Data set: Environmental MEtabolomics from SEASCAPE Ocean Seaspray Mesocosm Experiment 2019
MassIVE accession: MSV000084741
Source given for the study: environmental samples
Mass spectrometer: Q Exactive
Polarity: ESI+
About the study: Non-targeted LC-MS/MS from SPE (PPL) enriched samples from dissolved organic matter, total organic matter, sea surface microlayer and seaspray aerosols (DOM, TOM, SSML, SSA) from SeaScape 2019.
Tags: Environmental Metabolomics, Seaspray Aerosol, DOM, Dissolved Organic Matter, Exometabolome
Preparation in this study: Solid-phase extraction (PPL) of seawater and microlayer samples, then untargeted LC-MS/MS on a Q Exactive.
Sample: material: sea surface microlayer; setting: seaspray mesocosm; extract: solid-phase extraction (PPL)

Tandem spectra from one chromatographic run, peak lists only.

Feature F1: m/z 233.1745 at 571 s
Product m/z	Relative
107.0851	0.54
131.0847	0.60
145.0999	0.83
159.1161	0.58
173.0956	1.00
173.1312	0.85
187.1111	0.88
187.1472	0.63
215.1052	0.79
215.1420	0.69

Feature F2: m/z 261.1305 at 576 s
Product m/z	Relative
145.1008	0.02
150.0905	0.03
174.1021	0.64
200.0813	0.72
201.0892	0.03
201.1263	0.03
217.1083	0.08
233.1283	0.04
243.1383	0.03
261.1297	1.00

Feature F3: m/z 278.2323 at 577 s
Product m/z	Relative
63.8863	0.21
129.0525	0.24
147.8544	0.22
148.9632	0.21
154.9336	0.23
203.1732	0.23
206.7617	0.24
233.1313	0.47
235.9560	1.00
260.1630	0.50

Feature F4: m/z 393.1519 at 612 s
Product m/z	Relative
63.0159	0.03
146.0294	0.03
157.8413	0.04
229.2421	0.04
238.9817	0.04
277.0685	0.25
331.1140	0.03
375.1371	0.03
391.3445	0.03
393.1546	1.00

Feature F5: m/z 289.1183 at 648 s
Product m/z	Relative
203.1177	0.06
215.1175	0.05
229.1339	0.06
231.1376	0.08
243.1127	0.29
243.1374	0.07
257.1291	0.07
261.1246	0.15
271.1076	0.69
289.1201	1.00

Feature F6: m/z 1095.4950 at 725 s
Product m/z	Relative
133.0495	0.03
161.0714	0.03
205.0967	0.07
353.1326	0.04
395.1794	0.04
565.3467	0.14
566.3477	0.03
579.1960	0.03
583.3583	1.00
584.3614	0.40

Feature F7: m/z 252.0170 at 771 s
Product m/z	Relative
54.0124	0.05
121.8595	0.05
186.0112	0.05
189.2233	0.06
197.8289	0.06
229.0008	1.00
230.9994	0.16
247.0112	0.45
248.9909	0.09
249.0114	0.06

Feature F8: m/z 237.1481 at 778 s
Product m/z	Relative
83.0851	0.27
137.0960	0.22
149.1321	0.36
159.1165	0.24
161.0958	0.25
177.1271	0.32
179.1063	1.00
195.1375	0.48
231.9944	0.24
237.1465	0.79

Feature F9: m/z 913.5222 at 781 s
Product m/z	Relative
86.0955	0.15
117.0652	0.05
159.1120	0.05
159.8273	0.05
198.1122	0.43
226.1073	0.48
283.1288	0.52
342.1668	0.28
352.1497	1.00
370.1609	0.23

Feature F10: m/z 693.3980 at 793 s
Product m/z	Relative
141.1019	1.00
236.0682	0.19
255.2084	0.06
272.2368	0.15
273.2187	0.06
290.2472	0.22
543.4233	0.18
553.3000	0.06
599.4152	0.13
693.3985	0.86

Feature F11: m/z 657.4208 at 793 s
Product m/z	Relative
141.1020	0.74
179.1290	0.04
193.1142	0.04
200.0913	0.06
255.2108	0.05
272.2363	0.12
290.2457	0.16
342.8355	0.04
517.3280	0.05
657.4214	1.00

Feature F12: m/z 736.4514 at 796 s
Product m/z	Relative
141.1021	0.12
274.2530	0.08
316.2738	0.08
446.3843	0.21
586.4792	1.00
656.4895	0.05
682.4631	0.03
719.4150	0.02
736.4465	0.04

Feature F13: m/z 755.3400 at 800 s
Product m/z	Relative
129.0036	0.03
141.1022	1.00
202.8933	0.03
282.0154	0.15
289.2141	0.06
306.2415	0.15
559.4236	0.10
615.4115	0.04
674.5345	0.03
755.3378	0.22

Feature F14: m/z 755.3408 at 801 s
Product m/z	Relative
141.1021	1.00
282.0150	0.17
289.0724	0.04
289.2149	0.07
305.6993	0.04
306.2410	0.11
559.4175	0.11
682.7872	0.05
688.9774	0.04
755.3366	0.29

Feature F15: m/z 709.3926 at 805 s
Product m/z	Relative
98.0592	0.08
124.0749	0.10
142.0862	1.00
189.1636	0.26
221.1284	0.11
223.1422	0.10
235.1439	0.60
236.1388	0.32
411.3002	0.87
517.2059	0.18

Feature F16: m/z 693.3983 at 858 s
Product m/z	Relative
141.1021	0.89
229.1921	0.04
236.0667	0.11
255.2098	0.05
272.2365	0.17
273.2208	0.04
290.2478	0.16
543.4258	0.39
619.3899	0.06
693.3974	1.00

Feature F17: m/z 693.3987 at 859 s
Product m/z	Relative
141.1022	1.00
155.8056	0.03
236.0690	0.14
255.2091	0.06
272.2366	0.18
290.2479	0.21
543.4264	0.37
553.3055	0.04
619.3969	0.06
693.3986	0.96

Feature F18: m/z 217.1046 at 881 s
Product m/z	Relative
77.0052	0.02
157.1010	0.03
171.1162	0.04
175.1109	0.03
189.0905	0.03
189.1266	0.02
199.1103	0.03
199.1475	0.02
202.0770	0.03
217.1046	1.00

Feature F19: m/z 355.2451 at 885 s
Product m/z	Relative
52.0772	0.05
84.8694	0.06
92.9036	0.06
93.9869	0.05
208.8714	0.06
238.0861	0.05
267.0768	0.05
296.1693	0.06
355.2454	1.00

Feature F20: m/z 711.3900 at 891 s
Product m/z	Relative
124.0745	0.10
142.0862	1.00
189.1638	0.28
221.1265	0.11
235.1439	0.73
236.1379	0.22
411.2998	0.76
412.2989	0.08
413.3062	0.14
519.2008	0.15

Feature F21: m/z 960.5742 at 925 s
Product m/z	Relative
393.2105	0.10
449.2730	0.27
506.2942	0.23
507.2958	0.06
562.3576	0.21
563.3555	0.08
605.3646	0.16
633.3937	0.12
718.4409	0.06
960.5728	1.00

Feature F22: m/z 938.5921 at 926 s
Product m/z	Relative
86.0962	0.05
185.1283	0.04
185.1647	0.12
186.1123	0.14
213.1595	0.14
215.1384	0.05
257.1495	0.64
328.1867	1.00
328.2193	0.05
399.2238	0.36

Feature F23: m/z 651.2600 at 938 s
Product m/z	Relative
336.1201	0.65
337.1233	1.00
338.1259	0.60

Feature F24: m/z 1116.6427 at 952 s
Product m/z	Relative
127.1201	0.06
158.1172	0.09
213.1599	0.17
257.1495	0.61
328.1863	1.00
399.2233	0.48
501.9646	0.06
704.2678	0.06
781.9918	0.06
1063.6355	0.09

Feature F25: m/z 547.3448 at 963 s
Product m/z	Relative
64.0014	0.02
89.9673	0.02
142.0857	0.13
149.0228	0.11
152.8432	0.03
207.0649	0.05
301.6733	0.03
322.7776	0.02
456.3647	0.02
547.3440	1.00

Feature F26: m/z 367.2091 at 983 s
Product m/z	Relative
79.0806	0.05
142.9549	0.04
174.2164	0.04
196.9266	0.04
231.0986	0.17
246.1223	0.22
303.3363	0.05
309.2364	0.04
359.8838	0.05
367.2053	1.00

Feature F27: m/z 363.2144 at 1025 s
Product m/z	Relative
69.0252	0.05
102.9764	0.05
112.1015	0.05
167.9279	0.06
191.9541	0.05
209.9189	0.06
235.0530	0.05
248.7357	0.05
336.3619	0.06
363.2134	1.00

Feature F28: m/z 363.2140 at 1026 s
Product m/z	Relative
54.9226	0.05
80.0196	0.08
107.1109	0.07
147.1170	0.07
199.9637	0.07
264.2764	0.06
266.1794	0.06
323.2570	0.06
349.1145	0.07
363.2131	1.00

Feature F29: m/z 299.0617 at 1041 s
Product m/z	Relative
64.9672	0.28
74.9003	0.35
125.9537	0.31
152.0192	0.51
193.2283	0.30
205.0168	0.30
273.1154	0.29
281.1551	0.35
285.0291	1.00
288.8107	0.32

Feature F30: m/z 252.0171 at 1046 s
Product m/z	Relative
62.9582	0.36
65.9083	0.36
71.8822	0.33
71.8855	0.34
80.1082	0.36
99.9358	0.38
156.1317	0.39
200.0429	0.45
207.0293	0.41
229.0002	1.00

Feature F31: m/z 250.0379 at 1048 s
Product m/z	Relative
55.9907	0.16
113.0522	0.15
139.9927	0.15
160.0400	0.20
163.0373	0.15
194.1175	0.60
202.9314	0.15
205.0970	1.00
227.0209	0.39
229.0013	0.61

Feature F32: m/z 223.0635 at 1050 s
Product m/z	Relative
52.9794	0.34
55.9851	0.32
179.0493	0.34
181.0994	0.50
195.1163	0.30
203.0474	0.64
205.1200	0.52
207.0320	0.66
211.0531	0.28
217.0634	1.00

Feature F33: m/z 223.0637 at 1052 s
Product m/z	Relative
76.0616	0.32
93.0686	0.36
177.0892	0.32
190.0739	0.32
193.0626	0.35
195.0807	0.50
195.1158	0.76
203.0470	0.70
207.0316	0.63
217.0633	1.00

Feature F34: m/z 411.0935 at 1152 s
Product m/z	Relative
191.9126	0.04
238.7981	0.04
240.8358	0.04
314.0301	0.07
324.9846	0.07
340.1107	0.04
342.9951	0.12
352.3044	0.04
394.9351	0.12
411.0927	1.00

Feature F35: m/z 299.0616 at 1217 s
Product m/z	Relative
76.0936	0.30
105.9361	0.29
106.8696	0.32
117.1365	0.33
118.9004	0.31
131.9895	0.32
192.9666	0.31
268.9937	0.33
283.0458	0.52
285.0255	1.00

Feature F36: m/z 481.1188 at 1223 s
Product m/z	Relative
166.0760	0.08
170.9628	0.17
192.0927	0.22
210.9571	1.00
246.9922	0.09
265.1207	0.14
273.0074	0.09
297.0065	0.09
421.0940	0.08
449.0881	0.10

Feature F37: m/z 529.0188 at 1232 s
Product m/z	Relative
91.0539	0.14
165.0696	0.21
166.0775	1.00
168.9647	0.70
170.9625	0.64
244.9956	0.47
246.9936	0.48
283.1330	0.25
311.1075	0.16
367.1705	0.16

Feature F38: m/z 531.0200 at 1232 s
Product m/z	Relative
91.0540	0.07
165.0698	0.14
166.0775	0.58
170.9627	1.00
238.9757	0.06
246.9939	0.66
283.1321	0.24
307.1481	0.10
311.1051	0.12
393.0275	0.17

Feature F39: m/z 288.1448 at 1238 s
Product m/z	Relative
173.0265	0.28
175.0423	1.00
187.0424	0.65
189.0582	0.63
191.0374	0.63
193.0528	0.90
205.0514	0.11
207.0665	0.12
209.0476	0.75
216.0680	0.11

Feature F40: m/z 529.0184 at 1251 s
Product m/z	Relative
91.0532	0.11
166.0773	0.97
168.9644	0.82
170.9624	0.73
219.1151	0.15
222.1019	0.15
237.1249	0.11
244.9959	1.00
246.9936	0.87
283.1336	0.40

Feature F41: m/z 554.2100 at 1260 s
Product m/z	Relative
130.0775	0.09
198.9938	0.23
220.1248	0.19
220.9783	0.11
237.1276	0.10
238.9887	1.00
265.1224	0.53
275.0247	0.12
301.0394	0.09
477.1258	0.10

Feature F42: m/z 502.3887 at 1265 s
Product m/z	Relative
57.0697	0.05
195.1375	0.11
243.1374	0.04
297.1840	0.04
299.0603	0.05
326.1854	0.04
327.1944	0.08
353.2470	1.00
383.2593	0.03
439.3200	0.66

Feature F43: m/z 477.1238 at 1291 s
Product m/z	Relative
198.9922	0.10
217.0617	0.09
235.0752	1.00
263.1410	0.09
276.1100	0.07
291.1362	0.21
340.1440	0.07
393.0273	0.13
462.0995	0.07
477.1236	0.25

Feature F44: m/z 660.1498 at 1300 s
Product m/z	Relative
130.0773	0.32
158.0720	0.21
196.9953	0.33
198.9933	0.28
236.9907	0.87
238.9884	1.00
323.1625	0.17
326.0669	0.24
371.0633	0.56
373.0621	0.47

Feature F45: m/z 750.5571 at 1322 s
Product m/z	Relative
71.0851	0.11
111.0111	0.07
118.9286	0.07
217.8481	0.07
270.7819	0.07
327.0775	1.00
453.2187	0.97
569.1580	0.10
579.3594	0.42
708.8406	0.07

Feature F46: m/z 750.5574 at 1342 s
Product m/z	Relative
71.0851	0.12
85.1011	0.05
116.1500	0.03
191.9509	0.04
251.0439	0.03
327.0773	0.95
453.2178	1.00
579.3583	0.49
668.8550	0.03
705.4965	0.06

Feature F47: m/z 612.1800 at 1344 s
Product m/z	Relative
91.0571	1.00
167.0554	0.52
239.0943	0.49
241.0918	0.29
285.0078	0.42
287.0076	0.35
299.0613	0.53
301.0593	0.48
303.0205	0.30
357.0670	0.36

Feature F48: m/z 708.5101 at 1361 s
Product m/z	Relative
383.1400	0.06
439.2026	0.33
495.2650	1.00
551.3288	0.21

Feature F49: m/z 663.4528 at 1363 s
Product m/z	Relative
327.0762	0.04
383.1398	0.28
439.2025	0.73
495.2650	1.00
551.3262	0.06

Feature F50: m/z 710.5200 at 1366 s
Product m/z	Relative
384.1415	0.08
439.1986	0.10
440.2057	0.35
441.2079	0.29
495.2655	0.22
496.2686	0.83
497.2716	1.00
552.3342	0.14
553.3342	0.29
678.6841	0.04

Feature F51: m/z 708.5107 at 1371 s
Product m/z	Relative
62.0072	0.04
75.0579	0.04
327.0756	0.04
328.0806	0.12
329.0850	0.06
383.1429	0.10
439.2014	0.36
495.2654	1.00
551.3293	0.21
653.3740	0.04

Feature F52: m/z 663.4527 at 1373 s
Product m/z	Relative
327.0774	0.05
383.1406	0.27
439.2029	0.73
495.2655	1.00
551.3290	0.07

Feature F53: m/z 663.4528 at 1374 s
Product m/z	Relative
327.0768	0.03
383.1399	0.26
439.2028	0.79
495.2652	1.00
551.3240	0.06

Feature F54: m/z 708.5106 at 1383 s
Product m/z	Relative
152.0181	0.06
272.7077	0.06
327.0736	0.09
328.0816	0.13
329.0821	0.16
439.2016	0.37
455.2180	0.05
495.2651	1.00
551.3291	0.20
695.6261	0.06

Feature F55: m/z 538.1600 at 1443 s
Product m/z	Relative
91.0571	0.35
149.0446	0.21
167.0552	0.59
169.0514	0.18
299.0614	0.83
300.0617	0.45
301.0589	1.00
344.9742	0.12
346.9742	0.35
361.0257	0.16

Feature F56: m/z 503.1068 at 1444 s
Product m/z	Relative
91.0572	0.28
149.0449	0.24
167.0553	0.71
239.0944	0.16
281.0483	0.12
283.0288	0.08
299.0614	1.00
344.9760	0.45
359.0272	0.11
367.1933	0.06

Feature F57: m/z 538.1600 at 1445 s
Product m/z	Relative
91.0570	0.26
149.0447	0.20
167.0552	0.59
169.0514	0.16
299.0613	0.75
300.0620	0.44
301.0590	1.00
344.9730	0.13
346.9741	0.30
361.0262	0.12

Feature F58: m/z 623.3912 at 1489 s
Product m/z	Relative
289.1741	0.32
303.1878	0.06
363.1940	0.03
365.1734	0.19
379.1880	1.00
385.1792	0.02
397.1966	0.03
623.3910	0.08

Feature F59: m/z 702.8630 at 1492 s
Product m/z	Relative
90.9762	0.35
110.0951	0.03
158.9636	0.66
226.9509	1.00
238.0096	0.03
253.2991	0.03
289.8417	0.03
308.6893	0.03
562.6070	0.03
622.5370	0.03

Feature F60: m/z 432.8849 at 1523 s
Product m/z	Relative
90.0921	0.06
98.9838	1.00
116.9942	0.15
142.9389	0.06
203.0075	0.07
207.1422	0.06
268.1271	0.07
386.3624	0.06
399.1761	0.06
410.2613	0.11
